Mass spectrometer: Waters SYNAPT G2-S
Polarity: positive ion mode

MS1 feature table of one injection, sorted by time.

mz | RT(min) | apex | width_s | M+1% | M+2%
185.927 | 0.30 | 4.2e2 | 16 | - | -
282.926 | 0.38 | 1.7e2 | 20 | - | -
131.952 | 0.51 | 6.9e2 | 20 | - | -
178.910 | 0.51 | 2.7e2 | 20 | - | -
234.946 | 0.51 | 2.0e2 | 20 | - | -
171.149 | 0.71 | 1.0e3 | 48 | - | -
142.949 | 0.85 | 1.6e3 | 13 | - | -
166.085 | 0.91 | 1.5e3 | 17 | - | -
279.093 | 0.91 | 1.4e3 | 33 | - | -
657.123 | 0.91 | 1.1e3 | 20 | - | -
679.101 | 0.91 | 6.4e2 | 12 | - | -
187.127 | 0.91 | 5.9e2 | 28 | - | -
615.151 | 0.91 | 4.7e2 | 20 | - | -
131.931 | 0.99 | 1.7e3 | 15 | - | -
132.988 | 0.99 | 1.5e3 | 20 | - | -
146.027 | 0.99 | 1.5e3 | 20 | - | -
258.980 | 0.99 | 1.4e3 | 15 | - | -
135.003 | 0.99 | 1.3e3 | 20 | - | -
233.983 | 0.99 | 1.1e3 | 40 | - | -
432.009 | 0.99 | 9.0e2 | 20 | - | -
556.137 | 0.99 | 7.8e2 | 20 | - | -
133.928 | 0.99 | 7.0e2 | 15 | - | -
195.931 | 0.99 | 5.7e2 | 28 | - | -
190.992 | 0.99 | 5.7e2 | 20 | - | -
291.987 | 1.04 | 2.8e3 | 17 | - | -
110.976 | 1.04 | 2.2e3 | 28 | - | -
145.966 | 1.04 | 2.0e3 | 25 | - | -
335.977 | 1.04 | 1.8e3 | 17 | - | -
219.018 | 1.04 | 1.8e3 | 17 | - | -
223.938 | 1.04 | 1.8e3 | 17 | - | -
290.134 | 1.04 | 1.6e3 | 17 | - | -
263.956 | 1.04 | 1.5e3 | 17 | - | -
199.961 | 1.04 | 1.5e3 | 20 | - | -
242.982 | 1.04 | 1.4e3 | 25 | - | -
161.093 | 1.04 | 1.4e3 | 20 | - | -
153.912 | 1.04 | 1.2e3 | 28 | - | -
100.991 | 1.04 | 1.2e3 | 17 | - | -
233.981 | 1.04 | 1.1e3 | 41 | - | -
101.977 | 1.04 | 1.1e3 | 25 | - | -
226.963 | 1.04 | 9.7e2 | 17 | - | -
299.932 | 1.04 | 8.7e2 | 17 | - | -
245.982 | 1.04 | 8.4e2 | 12 | - | -
194.938 | 1.04 | 6.8e2 | 20 | - | -
245.945 | 1.04 | 6.8e2 | 17 | - | -
179.949 | 1.04 | 6.4e2 | 17 | - | -
382.019 | 1.04 | 5.8e2 | 20 | - | -
328.957 | 1.04 | 5.7e2 | 12 | - | -
305.966 | 1.04 | 5.0e2 | 17 | - | -
375.054 | 1.04 | 5.0e2 | 20 | - | -
362.008 | 1.04 | 5.0e2 | 15 | - | -
115.956 | 1.04 | 4.9e2 | 17 | - | -
227.937 | 1.04 | 3.9e2 | 53 | - | -
153.933 | 1.04 | 3.6e2 | 33 | - | -
161.938 | 1.04 | 2.9e2 | 20 | - | -
139.956 | 1.04 | 2.9e2 | 48 | - | -
119.050 | 1.10 | 2.9e3 | 15 | - | -
123.044 | 1.10 | 2.6e3 | 15 | - | -
173.961 | 1.10 | 2.6e3 | 28 | - | -
147.045 | 1.10 | 1.9e3 | 15 | - | -
409.083 | 1.10 | 1.5e3 | 15 | - | -
538.126 | 1.10 | 1.3e3 | 15 | - | -
269.567 | 1.10 | 1.3e3 | 15 | - | -
131.951 | 1.10 | 1.3e3 | 32 | - | -
179.049 | 1.10 | 1.3e3 | 23 | - | -
361.000 | 1.10 | 1.3e3 | 12 | - | -
326.057 | 1.10 | 1.2e3 | 20 | - | -
182.082 | 1.10 | 1.2e3 | 23 | - | -
155.951 | 1.10 | 1.1e3 | 25 | - | -
231.043 | 1.10 | 1.0e3 | 15 | - | -
242.100 | 1.10 | 1.0e3 | 28 | - | -
219.968 | 1.10 | 9.6e2 | 20 | - | -
323.922 | 1.10 | 9.3e2 | 12 | - | -
140.987 | 1.10 | 8.7e2 | 15 | - | -
330.998 | 1.10 | 8.2e2 | 15 | - | -
123.055 | 1.10 | 8.1e2 | 15 | - | -
242.562 | 1.10 | 7.8e2 | 20 | - | -
308.584 | 1.10 | 6.0e2 | 20 | - | -
211.943 | 1.10 | 5.2e2 | 43 | - | -
113.035 | 1.10 | 4.4e2 | 23 | - | -
299.569 | 1.10 | 4.0e2 | 15 | - | -
273.939 | 1.10 | 3.9e2 | 16 | - | -
118.921 | 1.10 | 3.9e2 | 23 | - | -
270.057 | 1.10 | 3.5e2 | 23 | - | -
425.995 | 1.10 | 2.5e2 | 15 | - | -
267.057 | 1.18 | 2.1e3 | 20 | - | -
251.938 | 1.18 | 8.6e2 | 20 | - | -
155.974 | 1.18 | 3.8e2 | 20 | - | -
230.979 | 1.18 | 3.7e2 | 23 | - | -
231.012 | 1.18 | 3.2e2 | 21 | - | -
154.942 | 1.18 | 2.6e2 | 40 | - | -
247.883 | 1.24 | 5.0e2 | 56 | - | -
175.919 | 1.24 | 3.4e2 | 35 | - | -
241.885 | 1.24 | 2.6e2 | 36 | - | -
267.131 | 1.24 | 2.5e2 | 44 | - | -
173.932 | 1.24 | 1.7e2 | 28 | - | -
267.933 | 1.32 | 1.9e3 | 21 | - | -
184.979 | 1.32 | 1.2e3 | 16 | - | -
176.067 | 1.32 | 8.9e2 | 20 | - | -
138.970 | 1.32 | 8.1e2 | 21 | - | -
143.950 | 1.32 | 6.1e2 | 28 | - | -
368.093 | 1.32 | 5.9e2 | 31 | - | -
301.074 | 1.32 | 5.7e2 | 23 | - | -
414.269 | 1.32 | 4.7e2 | 40 | - | -
127.956 | 1.32 | 4.2e2 | 33 | - | -
192.935 | 1.32 | 3.7e2 | 35 | - | -
141.972 | 1.32 | 3.6e2 | 20 | - | -
199.941 | 1.32 | 2.3e2 | 21 | - | -
217.988 | 1.38 | 1.5e3 | 12 | - | -
157.966 | 1.38 | 1.4e3 | 35 | - | -
306.002 | 1.38 | 1.0e3 | 20 | - | -
113.977 | 1.38 | 8.4e2 | 13 | - | -
150.915 | 1.38 | 6.4e2 | 65 | - | -
124.992 | 1.38 | 5.6e2 | 32 | - | -
197.902 | 1.38 | 5.1e2 | 48 | - | -
240.976 | 1.38 | 4.3e2 | 28 | - | -
127.039 | 1.38 | 4.2e2 | 25 | - | -
193.935 | 1.38 | 3.6e2 | 64 | - | -
168.917 | 1.38 | 3.1e2 | 23 | - | -
317.017 | 1.38 | 2.0e2 | 25 | - | -
218.139 | 1.46 | 2.0e3 | 12 | - | -
149.021 | 1.46 | 1.1e3 | 15 | - | -
175.048 | 1.46 | 8.4e2 | 15 | - | -
253.954 | 1.46 | 7.7e2 | 15 | - | -
136.040 | 1.46 | 7.7e2 | 16 | - | -
113.941 | 1.46 | 6.8e2 | 20 | - | -
149.907 | 1.46 | 6.6e2 | 56 | - | -
143.002 | 1.46 | 6.1e2 | 25 | - | -
215.972 | 1.46 | 5.6e2 | 51 | - | -
169.907 | 1.46 | 4.7e2 | 60 | - | -
197.961 | 1.46 | 4.6e2 | 25 | - | -
209.940 | 1.46 | 4.5e2 | 51 | - | -
188.940 | 1.46 | 4.0e2 | 32 | - | -
193.132 | 1.46 | 3.7e2 | 56 | - | -
127.087 | 1.46 | 3.4e2 | 23 | - | -
170.094 | 1.46 | 3.0e2 | 20 | - | -
168.925 | 1.46 | 2.4e2 | 51 | - | -
179.990 | 1.46 | 2.2e2 | 48 | - | -
303.885 | 1.46 | 1.4e2 | 28 | - | -
209.928 | 1.51 | 1.9e3 | 44 | 21 | -
153.067 | 1.51 | 1.1e3 | 20 | - | -
222.959 | 1.51 | 7.3e2 | 61 | - | -
193.917 | 1.51 | 5.2e2 | 36 | - | -
137.047 | 1.51 | 5.1e2 | 16 | - | -
173.093 | 1.51 | 3.4e2 | 20 | - | -
246.895 | 1.51 | 3.3e2 | 28 | - | -
226.909 | 1.51 | 3.2e2 | 51 | - | -
185.884 | 1.51 | 3.1e2 | 36 | - | -
214.919 | 1.51 | 2.6e2 | 28 | - | -
191.917 | 1.51 | 2.5e2 | 23 | - | -
296.905 | 1.51 | 2.4e2 | 20 | - | -
263.871 | 1.51 | 2.3e2 | 36 | - | -
127.980 | 1.51 | 2.1e2 | 40 | - | -
246.860 | 1.51 | 2.1e2 | 31 | - | -
133.930 | 1.51 | 1.9e2 | 20 | - | -
255.880 | 1.57 | 5.6e2 | 15 | - | -
250.953 | 1.57 | 4.0e2 | 44 | - | -
219.932 | 1.57 | 4.0e2 | 28 | - | -
247.890 | 1.57 | 3.9e2 | 12 | - | -
101.941 | 1.57 | 3.8e2 | 51 | - | -
133.912 | 1.57 | 3.6e2 | 48 | - | -
177.903 | 1.57 | 3.3e2 | 25 | - | -
137.964 | 1.57 | 3.1e2 | 51 | - | -
263.904 | 1.57 | 3.0e2 | 28 | - | -
196.887 | 1.57 | 3.0e2 | 23 | - | -
217.860 | 1.57 | 2.2e2 | 20 | - | -
285.911 | 1.57 | 1.6e2 | 33 | - | -
181.933 | 1.65 | 1.3e3 | 56 | - | -
218.868 | 1.65 | 5.4e2 | 28 | - | -
173.930 | 1.65 | 4.6e2 | 16 | - | -
381.085 | 1.65 | 4.1e2 | 21 | - | -
188.937 | 1.65 | 3.3e2 | 36 | - | -
270.914 | 1.65 | 3.2e2 | 40 | - | -
210.943 | 1.65 | 3.1e2 | 28 | - | -
185.928 | 1.65 | 3.0e2 | 40 | - | -
242.893 | 1.65 | 2.7e2 | 31 | - | -
234.862 | 1.65 | 2.2e2 | 23 | - | -
156.963 | 1.65 | 2.1e2 | 28 | - | -
197.897 | 1.65 | 1.7e2 | 20 | - | -
151.923 | 1.71 | 2.8e3 | 51 | - | -
179.917 | 1.71 | 9.1e2 | 41 | - | -
270.908 | 1.71 | 6.8e2 | 41 | - | -
227.884 | 1.71 | 6.3e2 | 25 | - | -
213.923 | 1.71 | 5.8e2 | 44 | - | -
250.957 | 1.71 | 3.3e2 | 23 | - | -
134.942 | 1.71 | 2.9e2 | 49 | - | -
201.888 | 1.71 | 2.6e2 | 28 | - | -
252.898 | 1.71 | 1.9e2 | 23 | - | -
152.982 | 1.71 | 1.6e2 | 20 | - | -
194.118 | 1.79 | 1.2e3 | 21 | - | -
114.966 | 1.79 | 3.5e2 | 56 | - | -
103.956 | 1.79 | 2.8e2 | 68 | - | -
145.106 | 1.79 | 2.1e2 | 36 | - | -
173.079 | 1.84 | 2.6e3 | 25 | - | -
166.959 | 1.84 | 4.2e2 | 48 | - | -
307.860 | 1.84 | 3.2e2 | 33 | - | -
130.066 | 1.92 | 3.0e3 | 20 | - | -
249.061 | 1.92 | 2.4e3 | 17 | - | -
201.073 | 1.92 | 1.1e3 | 24 | - | -
243.044 | 1.92 | 1.1e3 | 15 | - | -
307.086 | 1.92 | 4.2e2 | 40 | - | -
241.016 | 1.98 | 7.8e2 | 24 | - | -
196.912 | 1.98 | 6.4e2 | 56 | - | -
187.094 | 2.04 | 1.1e3 | 15 | - | -
192.931 | 2.04 | 4.1e2 | 43 | - | -
157.084 | 2.12 | 2.2e3 | 37 | - | -
213.110 | 2.12 | 1.8e3 | 37 | - | -
215.089 | 2.12 | 5.7e2 | 20 | - | -
112.968 | 2.12 | 3.6e2 | 24 | - | -
283.174 | 2.18 | 2.9e3 | 12 | - | -
258.019 | 2.18 | 1.9e3 | 24 | - | -
135.993 | 2.18 | 4.5e2 | 48 | - | -
114.092 | 2.26 | 8.2e2 | 17 | - | -
220.112 | 2.26 | 4.8e2 | 53 | - | -
195.100 | 2.32 | 7.8e2 | 29 | - | -
333.152 | 2.40 | 1.0e3 | 25 | - | -
381.078 | 2.40 | 3.8e2 | 101 | - | -
177.112 | 2.46 | 2.4e3 | 33 | - | -
171.100 | 2.46 | 1.4e3 | 37 | - | -
837.704 | 2.46 | 6.4e2 | 37 | - | -
283.115 | 2.46 | 5.4e2 | 40 | - | -
123.081 | 2.60 | 2.0e3 | 17 | - | -
188.938 | 2.60 | 6.3e2 | 28 | - | -
125.987 | 2.65 | 7.6e2 | 136 | - | -
391.193 | 2.65 | 5.3e2 | 33 | - | -
237.937 | 2.73 | 4.4e2 | 108 | - | -
229.142 | 2.73 | 4.4e2 | 110 | - | -
834.250 | 2.73 | 2.3e2 | 56 | - | -
589.688 | 2.79 | 3.5e2 | 21 | - | -
849.846 | 2.79 | 3.4e2 | 48 | - | -
110.009 | 2.79 | 3.2e2 | 56 | - | -
218.866 | 2.79 | 2.5e2 | 16 | - | -
223.908 | 2.93 | 6.4e2 | 118 | - | -
241.884 | 2.93 | 6.3e2 | 124 | - | -
279.865 | 2.93 | 4.9e2 | 172 | - | -
179.991 | 2.93 | 3.6e2 | 48 | - | -
185.887 | 2.93 | 2.2e2 | 35 | - | -
303.177 | 2.99 | 1.7e3 | 15 | - | -
158.118 | 2.99 | 4.4e2 | 36 | - | -
282.220 | 2.99 | 3.8e2 | 81 | - | -
161.097 | 2.99 | 2.8e2 | 32 | - | -
153.912 | 2.99 | 2.3e2 | 56 | - | -
272.035 | 3.07 | 1.7e3 | 28 | - | -
317.156 | 3.07 | 6.9e2 | 20 | - | -
185.927 | 3.07 | 3.9e2 | 64 | - | -
173.930 | 3.07 | 3.8e2 | 68 | - | -
142.967 | 3.12 | 1.1e3 | 209 | - | -
849.834 | 3.12 | 7.4e2 | 25 | - | -
251.900 | 3.12 | 3.7e2 | 68 | - | -
243.899 | 3.12 | 2.5e2 | 28 | - | -
223.095 | 3.20 | 1.8e3 | 13 | - | -
435.216 | 3.20 | 5.4e2 | 32 | - | -
114.965 | 3.20 | 4.7e2 | 53 | - | -
838.228 | 3.20 | 3.5e2 | 124 | - | -
192.930 | 3.20 | 3.1e2 | 20 | - | -
195.930 | 3.20 | 2.6e2 | 43 | - | -
121.958 | 3.20 | 2.0e2 | 32 | - | -
780.587 | 3.26 | 2.6e3 | 20 | - | -
650.828 | 3.26 | 2.2e3 | 12 | - | -
347.204 | 3.26 | 2.2e3 | 20 | - | -
849.344 | 3.26 | 5.0e2 | 32 | - | -
656.949 | 3.26 | 4.8e2 | 20 | - | -
213.890 | 3.26 | 4.3e2 | 112 | - | -
144.983 | 3.26 | 3.1e2 | 84 | - | -
656.745 | 3.26 | 2.4e2 | 16 | - | -
361.184 | 3.34 | 6.5e2 | 36 | - | -
206.947 | 3.34 | 3.6e2 | 32 | - | -
263.902 | 3.34 | 2.7e2 | 45 | - | -
195.120 | 3.34 | 2.2e2 | 48 | - | -
465.267 | 3.40 | 1.1e3 | 20 | - | -
271.151 | 3.40 | 7.6e2 | 15 | - | -
108.962 | 3.40 | 3.6e2 | 134 | - | -
144.992 | 3.40 | 3.5e2 | 80 | - | -
182.962 | 3.40 | 2.9e2 | 76 | - | -
138.990 | 3.46 | 7.6e2 | 84 | - | -
135.044 | 3.46 | 7.1e2 | 15 | - | -
197.916 | 3.46 | 6.9e2 | 36 | - | -
771.796 | 3.46 | 4.1e2 | 28 | - | -
402.806 | 3.46 | 2.8e2 | 41 | - | -
797.745 | 3.46 | 2.5e2 | 51 | - | -
134.942 | 3.46 | 2.0e2 | 40 | - | -
255.879 | 3.46 | 1.7e2 | 25 | - | -
146.060 | 3.54 | 6.8e2 | 20 | - | -
266.915 | 3.54 | 5.6e2 | 40 | - | -
414.271 | 3.54 | 4.5e2 | 36 | - | -
479.246 | 3.54 | 4.3e2 | 25 | - | -
357.841 | 3.54 | 3.4e2 | 40 | - | -
288.863 | 3.54 | 3.0e2 | 68 | - | -
229.141 | 3.59 | 3.0e3 | 28 | 12 | -
391.229 | 3.59 | 1.9e3 | 16 | 22 | -
143.982 | 3.59 | 3.9e2 | 140 | - | -
219.930 | 3.59 | 3.8e2 | 36 | - | -
275.887 | 3.59 | 3.3e2 | 40 | - | -
149.927 | 3.59 | 2.0e2 | 32 | - | -
167.918 | 3.67 | 2.3e3 | 295 | - | -
207.099 | 3.67 | 4.9e2 | 40 | - | -
772.286 | 3.67 | 3.2e2 | 44 | - | -
164.921 | 3.67 | 3.1e2 | 73 | - | -
308.868 | 3.67 | 3.0e2 | 99 | - | -
225.111 | 3.67 | 2.1e2 | 41 | - | -
243.884 | 3.73 | 5.6e2 | 44 | - | -
102.955 | 3.73 | 4.7e2 | 188 | - | -
307.861 | 3.73 | 4.4e2 | 193 | - | -
242.888 | 3.73 | 3.7e2 | 40 | - | -
331.885 | 3.73 | 3.6e2 | 140 | - | -
288.919 | 3.73 | 3.5e2 | 56 | - | -
105.963 | 3.73 | 2.5e2 | 31 | - | -
718.322 | 3.73 | 2.2e2 | 20 | - | -
221.162 | 3.73 | 2.2e2 | 28 | - | -
509.289 | 3.81 | 8.6e2 | 15 | - | -
285.130 | 3.81 | 7.6e2 | 23 | - | -
215.889 | 3.81 | 7.5e2 | 51 | - | -
222.960 | 3.81 | 5.9e2 | 193 | - | -
405.206 | 3.81 | 5.4e2 | 36 | - | -
228.885 | 3.81 | 1.6e2 | 36 | - | -
158.962 | 3.87 | 1.7e3 | 205 | - | -
317.193 | 3.87 | 6.7e2 | 20 | - | -
214.918 | 3.87 | 6.0e2 | 28 | - | -
247.890 | 3.87 | 4.7e2 | 44 | - | -
292.856 | 3.87 | 3.7e2 | 36 | - | -
234.861 | 3.87 | 3.2e2 | 31 | - | -
310.937 | 3.87 | 2.5e2 | 112 | - | -
165.924 | 3.87 | 2.2e2 | 31 | - | -
296.903 | 3.87 | 2.0e2 | 60 | - | -
218.868 | 3.87 | 1.9e2 | 56 | - | -
512.576 | 3.92 | 1.9e3 | 20 | - | -
513.245 | 3.92 | 7.7e2 | 20 | - | -
209.941 | 3.92 | 6.8e2 | 64 | - | -
103.956 | 3.92 | 4.6e2 | 119 | - | -
119.089 | 3.92 | 2.5e2 | 120 | - | -
115.979 | 3.92 | 1.8e2 | 28 | - | -
168.915 | 3.92 | 1.6e2 | 36 | - | -
771.279 | 4.00 | 4.5e2 | 68 | - | -
830.247 | 4.00 | 3.5e2 | 56 | - | -
219.934 | 4.00 | 2.9e2 | 28 | - | -
258.887 | 4.00 | 2.8e2 | 84 | - | -
435.254 | 4.06 | 1.1e3 | 31 | 29 | -
191.931 | 4.06 | 4.6e2 | 56 | - | -
381.075 | 4.06 | 4.3e2 | 33 | - | -
210.941 | 4.06 | 3.9e2 | 49 | - | -
196.887 | 4.06 | 3.6e2 | 101 | - | -
385.840 | 4.06 | 3.4e2 | 51 | - | -
131.931 | 4.06 | 3.1e2 | 28 | - | -
236.168 | 4.06 | 2.8e2 | 64 | - | -
252.897 | 4.06 | 2.3e2 | 68 | - | -
210.112 | 4.06 | 1.8e2 | 44 | - | -
309.937 | 4.14 | 1.2e3 | 204 | - | -
740.866 | 4.14 | 8.2e2 | 20 | - | -
479.255 | 4.14 | 7.7e2 | 16 | - | -
116.963 | 4.14 | 2.8e2 | 92 | - | -
261.129 | 4.14 | 2.1e2 | 41 | - | -
166.959 | 4.20 | 6.5e2 | 25 | - | -
553.315 | 4.20 | 3.9e2 | 28 | - | -
189.946 | 4.20 | 2.7e2 | 36 | - | -
286.921 | 4.28 | 1.2e3 | 133 | - | -
247.893 | 4.28 | 4.8e2 | 48 | - | -
291.862 | 4.28 | 4.5e2 | 40 | - | -
262.857 | 4.28 | 4.3e2 | 43 | - | -
225.912 | 4.28 | 3.9e2 | 16 | - | -
449.234 | 4.28 | 2.9e2 | 20 | - | -
110.009 | 4.28 | 2.5e2 | 99 | - | -
798.246 | 4.28 | 2.1e2 | 60 | - | -
193.950 | 4.28 | 1.6e2 | 32 | - | -
157.086 | 4.33 | 1.3e3 | 32 | - | -
301.075 | 4.33 | 4.9e2 | 121 | - | -
822.254 | 4.33 | 3.0e2 | 28 | - | -
133.912 | 4.33 | 3.0e2 | 44 | - | -
174.939 | 4.33 | 2.7e2 | 61 | - | -
157.890 | 4.33 | 1.7e2 | 32 | - | -
256.124 | 4.39 | 2.3e3 | 20 | - | -
475.148 | 4.39 | 1.7e3 | 15 | - | -
277.102 | 4.39 | 1.2e3 | 20 | - | -
311.146 | 4.39 | 1.1e3 | 12 | - | -
477.141 | 4.39 | 8.3e2 | 20 | - | -
361.219 | 4.39 | 6.8e2 | 36 | - | -
285.883 | 4.39 | 2.6e2 | 84 | - | -
140.069 | 4.47 | 2.9e3 | 20 | 8 | -
413.265 | 4.47 | 2.7e3 | 141 | - | -
171.102 | 4.47 | 2.0e3 | 12 | - | -
257.136 | 4.47 | 1.5e3 | 20 | - | -
114.965 | 4.47 | 6.2e2 | 32 | - | -
833.251 | 4.47 | 3.4e2 | 140 | - | -
414.274 | 4.47 | 3.3e2 | 36 | - | -
195.121 | 4.47 | 2.6e2 | 40 | - | -
479.283 | 4.53 | 9.4e2 | 28 | - | -
172.977 | 4.53 | 8.0e2 | 88 | - | -
782.779 | 4.53 | 5.6e2 | 68 | - | -
133.065 | 4.53 | 4.2e2 | 40 | - | -
128.972 | 4.53 | 3.9e2 | 84 | - | -
178.123 | 4.53 | 3.5e2 | 40 | - | -
219.930 | 4.53 | 3.1e2 | 64 | - | -
287.054 | 4.53 | 3.0e2 | 20 | - | -
195.932 | 4.53 | 2.5e2 | 56 | - | -
125.987 | 4.61 | 7.7e2 | 109 | - | -
166.959 | 4.61 | 3.6e2 | 69 | - | -
130.967 | 4.66 | 2.2e3 | 310 | - | -
227.884 | 4.66 | 8.2e2 | 76 | - | -
246.893 | 4.66 | 5.0e2 | 180 | - | -
185.886 | 4.66 | 3.1e2 | 56 | - | -
152.923 | 4.66 | 2.8e2 | 172 | - | -
184.885 | 4.74 | 1.3e3 | 88 | - | -
